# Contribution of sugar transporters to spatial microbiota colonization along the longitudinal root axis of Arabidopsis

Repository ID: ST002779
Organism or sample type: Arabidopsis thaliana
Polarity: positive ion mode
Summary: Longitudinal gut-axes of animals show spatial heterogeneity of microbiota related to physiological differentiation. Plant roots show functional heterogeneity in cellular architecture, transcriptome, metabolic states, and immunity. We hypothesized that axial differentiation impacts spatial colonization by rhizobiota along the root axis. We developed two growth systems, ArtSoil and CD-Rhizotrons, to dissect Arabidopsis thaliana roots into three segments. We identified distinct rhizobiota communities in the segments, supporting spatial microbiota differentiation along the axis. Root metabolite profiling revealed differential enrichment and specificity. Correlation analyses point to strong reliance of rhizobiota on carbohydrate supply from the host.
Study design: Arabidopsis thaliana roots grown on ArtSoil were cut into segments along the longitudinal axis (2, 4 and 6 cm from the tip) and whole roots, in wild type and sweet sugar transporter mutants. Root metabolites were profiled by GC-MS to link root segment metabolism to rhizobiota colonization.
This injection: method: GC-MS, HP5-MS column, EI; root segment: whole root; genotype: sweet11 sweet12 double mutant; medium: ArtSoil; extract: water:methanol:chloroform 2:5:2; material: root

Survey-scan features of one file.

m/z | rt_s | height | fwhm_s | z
401.0 | 1148 | 4.2e3 | 2 | -
265.0 | 1148 | 3.6e3 | 2 | -
325.0 | 1148 | 3.1e3 | 2 | 1
279.0 | 1148 | 2.4e3 | 2 | -
416.0 | 1148 | 2.4e3 | 2 | -
401.9 | 1148 | 2.2e3 | 2 | -
369.1 | 1148 | 5.5e3 | 2 | 1
415.0 | 1148 | 5.2e3 | 2 | -
326.9 | 1148 | 4.9e3 | 2 | 1
339.0 | 1148 | 2.2e3 | 2 | 1
91.0 | 1155 | 2.0e4 | 2 | 1
129.0 | 1155 | 1.7e4 | 2 | -
105.0 | 1155 | 3.8e3 | 2 | -
206.1 | 1155 | 1.4e4 | 2 | -
128.0 | 1155 | 3.1e3 | 2 | -
203.0 | 1155 | 2.2e3 | 2 | -
178.0 | 1155 | 2.4e3 | 2 | -
204.1 | 1155 | 8.0e3 | 6 | -
361.1 | 1156 | 3.1e3 | 3 | 1
105.0 | 1159 | 6.4e3 | 2 | -
165.0 | 1159 | 2.8e3 | 2 | -
128.0 | 1159 | 6.1e3 | 2 | -
105.1 | 1159 | 5.1e3 | 2 | -
205.1 | 1159 | 5.1e3 | 3 | -
178.0 | 1159 | 3.2e3 | 2 | -
179.0 | 1159 | 2.7e3 | 2 | -
202.0 | 1159 | 2.2e3 | 2 | -
115.0 | 1159 | 3.6e3 | 2 | -
189.0 | 1159 | 2.5e3 | 3 | -
203.0 | 1160 | 3.1e3 | 3 | -
71.0 | 1160 | 3.4e3 | 2 | -
371.3 | 1160 | 7.9e3 | 2 | 1
85.0 | 1160 | 3.1e3 | 2 | -
91.0 | 1162 | 1.0e4 | 2 | -
206.1 | 1165 | 8.0e3 | 2 | -
91.0 | 1165 | 1.2e4 | 2 | -
129.0 | 1165 | 1.1e4 | 2 | -
128.0 | 1165 | 2.9e3 | 2 | -
267.0 | 1167 | 3.4e3 | 2 | 1
361.1 | 1168 | 4.9e3 | 2 | 1
